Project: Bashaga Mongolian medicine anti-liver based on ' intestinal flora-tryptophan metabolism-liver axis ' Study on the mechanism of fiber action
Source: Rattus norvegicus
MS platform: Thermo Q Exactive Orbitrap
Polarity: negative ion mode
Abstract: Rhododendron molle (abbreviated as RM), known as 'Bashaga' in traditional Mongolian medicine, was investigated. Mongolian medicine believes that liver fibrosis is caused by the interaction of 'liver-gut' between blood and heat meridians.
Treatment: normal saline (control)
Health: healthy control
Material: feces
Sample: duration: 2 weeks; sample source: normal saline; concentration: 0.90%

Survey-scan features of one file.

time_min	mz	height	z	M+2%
10.10	593.2195	3.1e4	-	-
10.10	384.7662	3.1e4	-	-
10.10	244.0042	2.8e4	-	-
10.10	473.3117	2.7e4	-	-
10.14	698.3880	3.9e4	-	-
10.14	230.9007	3.6e4	-	-
10.14	426.8015	2.7e4	-	-
10.14	232.9316	1.4e4	-	-
10.14	435.9063	1.3e4	-	-
10.17	134.8955	1.3e5	-	-
10.17	214.8588	7.2e4	-	-
10.17	338.7609	5.9e4	-	-
10.17	459.2966	3.3e4	-	-
10.17	297.9228	3.0e4	-	-
10.17	159.9181	1.5e4	-	-
10.17	511.7793	1.4e4	-	-
10.21	118.9256	3.4e5	-	-
10.21	437.3272	2.6e5	-	-
10.21	106.0397	1.6e5	-	-
10.21	427.2981	1.5e5	-	-
10.21	433.3322	1.2e5	-	-
10.21	306.8233	6.1e4	-	-
10.21	215.0012	6.0e4	-	-
10.21	235.8437	5.9e4	-	-
10.21	413.8813	5.2e4	-	-
10.21	218.8526	5.1e4	-	-
10.21	677.5229	4.0e4	-	-
10.21	237.8391	3.6e4	-	-
10.21	321.2199	3.3e4	-	-
10.21	408.7907	3.0e4	-	-
10.21	244.8484	2.8e4	-	-
10.21	286.8409	2.6e4	-	-
10.25	353.1425	3.9e5	-	-
10.25	256.8462	3.3e5	-	-
10.25	316.7786	9.1e4	-	-
10.25	471.3479	6.3e4	-	-
10.25	274.8855	5.7e4	-	-
10.25	239.1287	4.3e4	-	-
10.25	444.8404	3.0e4	-	-
10.25	145.0499	3.0e4	-	-
10.25	430.8711	2.9e4	-	-
10.25	415.8769	1.7e4	-	-
10.28	285.2435	2.2e5	-	-
10.28	184.9151	1.4e5	-	-
10.28	461.3636	1.2e5	-	-
10.28	115.9151	9.7e4	-	-
10.28	675.4832	7.9e4	1	-
10.28	208.8244	4.6e4	-	-
10.28	123.9008	4.5e4	-	-
10.28	117.9316	3.6e4	-	-
10.28	304.9372	3.1e4	-	-
10.28	119.0237	1.9e4	-	-
10.28	339.0568	1.9e4	-	-
10.32	699.3196	1.4e5	-	-
10.32	257.8464	8.0e4	-	-
10.32	171.9460	4.9e4	-	-
10.32	330.8992	4.5e4	-	-
10.32	157.0109	3.7e4	-	-
10.32	343.9257	2.5e4	-	-
10.32	102.9322	1.5e4	-	-
10.32	159.9852	1.4e4	-	-
10.35	426.3016	2.7e5	-	-
10.35	333.9382	1.3e5	-	-
10.35	136.8620	1.0e5	-	-
10.35	125.9277	7.8e4	-	-
10.35	285.8415	4.5e4	-	-
10.35	204.9239	4.1e4	-	-
10.35	410.8605	2.5e4	-	-
10.35	525.3244	2.1e4	-	-
10.35	291.8756	2.1e4	-	-
10.35	135.8973	1.4e4	-	-
10.39	585.4163	1.8e5	-	-
10.39	419.1535	1.4e5	-	-
10.39	495.2794	1.2e5	1	-
10.39	321.0435	1.2e5	-	-
10.39	197.9624	1.1e5	-	-
10.39	193.0863	9.3e4	-	-
10.39	401.9255	8.5e4	-	-
10.39	363.9873	8.1e4	-	-
10.39	115.8865	6.7e4	-	-
10.39	116.8939	6.1e4	-	-
10.39	293.1760	5.8e4	-	-
10.39	100.9246	5.1e4	-	-
10.39	134.8518	3.1e4	-	-
10.39	377.1060	3.1e4	-	-
10.39	198.9333	2.4e4	-	-
10.39	384.9088	2.3e4	-	-
10.39	118.0397	2.0e4	-	-
10.39	225.9083	1.9e4	-	-
10.39	498.7833	1.8e4	-	-
10.42	370.1451	2.9e5	-	-
10.42	392.3172	2.5e5	-	-
10.42	339.1481	2.3e5	-	-
10.42	512.3130	1.6e5	-	-
10.42	539.2505	7.0e4	-	-
10.42	207.1022	4.1e4	-	-
10.42	222.0016	4.1e4	-	-
10.42	186.9105	2.1e4	-	-
10.42	275.9381	1.5e4	-	-
10.46	310.2391	1.8e5	-	-
10.46	507.3147	1.5e5	1	-
10.46	253.1444	1.2e5	-	-
10.46	160.9346	8.2e4	-	-
10.46	145.0505	6.2e4	-	-
10.46	323.9093	4.9e4	-	-
10.46	116.9329	4.7e4	-	-
10.46	134.0349	4.6e4	-	-
10.46	227.9061	4.4e4	-	-
10.46	406.0212	4.1e4	-	-
10.46	427.8502	3.5e4	-	-
10.46	138.8948	2.2e4	-	-
10.46	131.0701	1.9e4	-	-
10.53	517.2624	2.6e5	-	-
10.53	116.9230	1.8e5	-	-
10.53	408.1612	1.5e5	-	-
10.53	566.3541	1.4e5	-	-
10.53	209.0661	9.5e4	-	-
10.53	303.0302	8.9e4	-	-
10.53	152.8856	8.1e4	-	-
10.53	401.1317	7.8e4	-	-
10.53	136.0254	7.6e4	-	-
10.53	523.3058	7.4e4	-	-
10.53	265.0564	6.7e4	-	-
10.53	331.0252	6.5e4	-	-
10.53	166.0218	6.2e4	-	-
10.53	116.9607	4.4e4	-	-
10.53	273.0383	3.7e4	-	-
10.53	190.0139	2.1e4	-	-
10.57	316.9478	3.6e5	-	-
10.57	195.9969	3.3e5	-	-
10.57	469.2573	3.2e5	1	-
10.57	781.3047	2.8e5	1	-
10.57	181.0709	2.6e5	-	-
10.57	150.8885	2.4e5	-	-
10.57	497.2949	2.3e5	1	-
10.57	121.0282	2.2e5	-	-
10.57	301.0330	2.2e5	-	-
10.57	180.9722	2.0e5	-	-
10.57	194.9051	1.9e5	-	-
10.57	115.9152	1.9e5	-	-
10.57	384.9353	1.9e5	-	-
10.57	329.0281	1.8e5	-	-
10.57	353.9542	1.8e5	-	-
10.57	285.9669	1.7e5	-	-
10.57	138.8890	1.7e5	-	-
10.57	356.0471	1.6e5	-	-
10.57	589.4473	1.6e5	1	-
10.57	525.2888	1.5e5	-	-
10.57	118.8984	1.4e5	-	-
10.57	452.9228	1.4e5	-	-
10.57	328.0522	1.3e5	-	-
10.57	115.9159	1.3e5	-	-
10.57	453.1955	1.3e5	-	-
10.57	265.9506	1.3e5	-	-
10.57	466.1661	1.2e5	-	-
10.57	424.1562	1.1e5	-	-
10.57	178.8425	1.1e5	-	-
10.57	547.0711	1.1e5	1	-
10.57	237.0613	1.0e5	-	-
10.57	493.3512	1.0e5	-	-
10.57	421.9417	1.0e5	-	-
10.57	520.9094	1.0e5	-	-
10.57	134.8882	1.0e5	-	-
10.57	431.1930	9.8e4	-	-
10.57	396.8912	9.1e4	-	-
10.57	180.8392	9.1e4	-	-
10.57	216.9440	9.0e4	-	-
10.57	309.1709	8.7e4	-	-
10.57	617.5099	8.2e4	-	-
10.57	427.1792	7.9e4	-	-
10.57	328.9037	7.9e4	-	-
10.57	306.9193	4.7e4	-	-
10.57	264.9446	4.6e4	-	-
10.57	365.9111	4.6e4	-	-
10.57	537.9004	4.3e4	-	-
10.57	537.0429	3.7e4	-	-
10.57	200.8508	3.5e4	-	-
10.57	157.9303	2.8e4	-	-
10.57	313.1644	2.2e4	-	-
10.60	531.2419	3.7e5	-	-
10.60	575.2682	3.2e5	-	-
10.60	705.5304	1.7e5	-	-
10.60	176.8425	1.2e5	-	-
10.60	263.9851	9.6e4	-	-
10.60	609.4727	8.4e4	-	-
10.60	613.4442	7.7e4	-	-
10.60	129.0124	7.7e4	-	-
10.60	551.3041	7.6e4	-	-
10.60	116.8931	7.5e4	-	-
10.60	178.8392	6.9e4	-	-
10.60	257.8565	5.7e4	-	-
10.60	555.1349	5.6e4	-	-
10.60	134.8514	4.7e4	-	-
10.60	537.2445	2.9e4	-	-
10.64	765.5673	4.3e5	1	-
10.64	451.3793	4.1e5	1	-
10.64	473.3635	1.4e5	-	-
10.64	359.8629	6.8e4	-	-
10.64	174.8863	6.3e4	-	-
10.64	120.8955	5.9e4	-	-
10.64	519.3668	4.2e4	-	-
10.64	238.9314	4.1e4	-	-
10.71	427.8500	3.5e4	-	-
10.71	254.8518	3.3e4	-	-
10.71	251.0924	1.8e4	-	-
10.71	254.9887	1.7e4	-	-
10.74	284.8412	1.8e5	-	-
10.74	375.1847	1.0e5	-	-
10.74	461.3638	7.8e4	-	-
10.74	212.9103	6.6e4	-	-
10.74	342.8727	6.1e4	-	-
10.74	619.4571	3.6e4	-	-
10.74	146.0349	1.6e4	-	-
10.74	176.0344	1.6e4	-	-
10.78	549.3646	3.7e5	-	-
10.78	455.2110	1.7e5	-	-
10.78	217.8534	1.5e5	-	-
10.78	370.9444	1.2e5	-	-
10.78	302.9573	5.9e4	-	-
10.78	282.9407	5.7e4	-	-
10.78	491.2837	5.6e4	-	-
10.78	438.9322	5.1e4	-	-
10.78	587.4308	5.1e4	-	-
10.78	102.9555	5.1e4	-	-
10.78	486.9026	4.8e4	-	-
10.78	352.9056	4.7e4	-	-
10.78	130.0399	4.1e4	-	-
10.78	413.8813	3.9e4	-	-
10.78	429.8197	3.4e4	-	-
10.78	142.0400	3.4e4	-	-
10.78	177.0914	1.9e4	-	-
10.78	182.0063	1.3e4	-	-
10.82	591.4630	3.1e5	1	-
10.82	267.9280	1.5e5	-	-
10.82	295.9226	7.3e4	-	-
10.82	116.9333	3.5e4	-	-
10.82	469.9130	3.5e4	-	-
10.82	676.4401	3.4e4	-	-
10.82	215.9933	3.0e4	-	-
10.82	341.8239	1.8e4	-	-
10.85	367.1581	4.8e4	-	-
10.85	391.8009	3.8e4	-	-
10.85	324.8134	3.5e4	-	-
10.85	202.8814	3.3e4	-	-
10.85	198.9335	3.2e4	-	-
10.85	297.8884	3.1e4	-	-
10.85	116.9618	3.1e4	-	-
10.85	163.0252	3.1e4	-	-
10.89	313.2385	4.3e5	-	-
10.89	417.3376	1.5e5	1	-
10.89	463.3432	7.9e4	-	-
10.89	238.8354	7.0e4	-	-
10.89	380.3171	5.0e4	-	-
10.89	215.0012	4.1e4	-	-
10.89	206.9498	3.3e4	-	-
10.89	378.7535	3.2e4	-	-
10.89	266.9847	3.2e4	-	-
10.89	304.9371	3.2e4	-	-
10.92	314.8786	1.5e5	-	-
10.92	324.2544	1.2e5	-	-
10.92	781.5616	6.3e4	-	-
10.92	418.9155	5.4e4	-	-
10.92	285.8413	4.8e4	-	-
10.92	218.8520	4.0e4	-	-
10.92	220.8459	3.9e4	-	-
10.92	236.9492	3.9e4	-	-
10.92	444.8401	3.6e4	-	-
10.92	461.8304	3.4e4	-	-
10.92	204.9313	2.9e4	-	-
10.96	146.9206	1.5e5	-	-
10.96	106.0398	1.1e5	-	-
10.96	191.1070	4.9e4	-	-
10.96	195.1382	3.3e4	-	-
10.96	200.9541	3.2e4	-	-
10.96	382.8662	1.8e4	-	-
10.96	479.3200	1.7e4	-	-
10.96	409.7913	1.2e4	-	-
11.00	204.9239	8.1e4	-	-
11.00	300.2627	5.7e4	-	-
11.00	357.8895	4.0e4	-	-
11.00	344.8425	3.4e4	-	-
11.00	144.9284	3.1e4	-	-
11.03	310.8416	9.9e4	-	-
11.03	151.8886	4.8e4	-	-
11.03	130.0399	4.3e4	-	-
11.03	348.9626	2.8e4	-	-
11.07	118.9256	4.3e5	-	-
11.07	405.1738	4.3e5	1	-
11.07	194.9051	4.2e5	-	-
11.07	118.8984	3.9e5	-	-
11.07	119.9457	3.1e5	-	-
11.07	132.8667	2.9e5	-	-
11.07	138.8889	2.5e5	-	-
11.07	148.9692	2.0e5	-	-
11.07	464.1357	1.9e5	-	-
11.07	321.0435	1.7e5	-	-
11.07	120.8955	1.7e5	-	-
11.07	152.8855	1.7e5	-	-
11.07	285.9671	1.5e5	-	-
11.07	353.9544	1.4e5	-	-
11.07	279.0096	1.3e5	-	-
11.07	490.1513	1.3e5	-	-
11.07	316.9478	1.3e5	-	-
11.07	176.8425	1.1e5	-	-
11.07	525.2887	1.0e5	-	-
11.07	185.9681	1.0e5	-	-
11.07	346.9970	9.9e4	-	-
11.07	157.9697	9.8e4	-	-
11.07	406.0211	9.5e4	-	-
11.07	159.9182	8.6e4	-	-
11.07	147.9619	8.4e4	-	-
11.07	160.9345	8.0e4	-	-
11.07	331.9724	7.3e4	-	-
11.07	138.8948	7.0e4	-	-
11.07	174.0012	6.2e4	-	-
11.07	117.9298	4.1e4	-	-
11.07	153.0044	3.8e4	-	-
11.07	211.8821	2.7e4	-	-
11.07	571.4363	2.5e4	-	-
11.07	222.0016	2.4e4	-	-
11.07	159.9854	2.2e4	-	-
11.07	189.8609	2.1e4	-	-
11.10	299.2592	3.7e5	-	-
11.10	121.9429	1.0e5	-	-
11.10	117.0181	8.2e4	-	-
11.10	180.8408	7.7e4	-	-
11.10	209.0662	7.0e4	-	-
11.10	220.8724	7.0e4	-	-
11.10	149.0094	6.7e4	-	-
11.10	183.9160	4.5e4	-	-
11.10	228.9043	3.1e4	-	-
11.10	129.0060	3.0e4	-	-
11.10	163.0027	2.5e4	-	-
11.10	134.0348	1.7e4	-	-
11.14	513.3200	1.5e5	-	-
11.14	223.8405	9.2e4	-	-
11.14	376.8531	5.5e4	-	-
11.17	222.8403	4.2e5	-	-
11.17	153.8675	2.7e5	-	-
11.17	323.8132	1.5e5	-	-
11.17	155.8646	1.5e5	-	-
11.17	202.9056	1.2e5	-	-
11.17	397.8134	5.4e4	-	-
11.17	214.9528	5.1e4	-	-
11.17	154.8677	4.4e4	-	-
11.17	478.8205	4.3e4	-	-
11.21	115.9151	3.0e5	-	-
11.21	431.1895	1.9e5	-	-
11.21	115.8859	1.0e5	-	-
11.21	435.9056	8.1e4	-	-
11.21	219.8717	6.3e4	-	-
11.21	426.8012	6.0e4	-	-
11.21	340.8993	5.5e4	-	-
11.21	404.9249	2.6e4	-	-
11.24	142.9279	4.2e5	-	-
11.24	499.3099	1.5e5	1	-
11.24	328.0522	1.2e5	-	-
11.24	374.8796	1.2e5	-	-
11.24	130.9278	1.2e5	-	-
11.24	367.9183	1.1e5	-	-
11.24	350.9283	1.1e5	-	-
11.24	356.0471	9.3e4	-	-
11.24	301.0332	8.9e4	-	-
11.24	481.3326	8.9e4	-	-
11.24	452.8960	8.6e4	-	-
11.24	136.0253	8.3e4	-	-
11.24	216.9441	7.7e4	-	-
11.24	408.7909	7.6e4	-	-
11.24	387.9349	7.6e4	-	-
11.24	259.9504	7.5e4	-	-
11.24	145.9179	6.8e4	-	-
11.24	134.9206	6.4e4	-	-
11.24	365.9527	2.7e4	-	-
11.24	441.9339	2.6e4	-	-
11.24	359.8631	2.5e4	-	-
11.28	141.9227	3.2e5	-	-
11.28	199.8503	1.6e5	-	-
11.28	525.3254	1.2e5	1	-
11.28	202.8567	1.1e5	-	-
11.28	115.9523	8.8e4	-	-
11.28	289.9022	7.3e4	-	-
11.28	442.8664	3.0e4	-	-
11.28	146.9712	2.7e4	-	-
11.28	194.8550	2.5e4	-	-
11.28	382.9433	2.5e4	-	-
11.31	195.8102	1.9e5	-	-
11.31	197.8072	1.8e5	-	-
11.31	199.8044	1.1e5	-	-
11.31	255.7908	9.8e4	-	-
11.31	297.7331	7.0e4	-	-
11.31	544.8352	6.4e4	-	-
11.31	220.8217	5.7e4	-	-
11.31	292.7786	5.7e4	-	-
11.31	376.8766	5.6e4	-	-
11.35	397.3320	2.9e5	-	-
11.35	525.2888	1.7e5	-	-
11.35	134.8880	1.6e5	-	-
11.35	363.9870	1.2e5	-	-
11.35	167.8358	8.6e4	-	-
11.35	218.9007	2.3e4	-	-
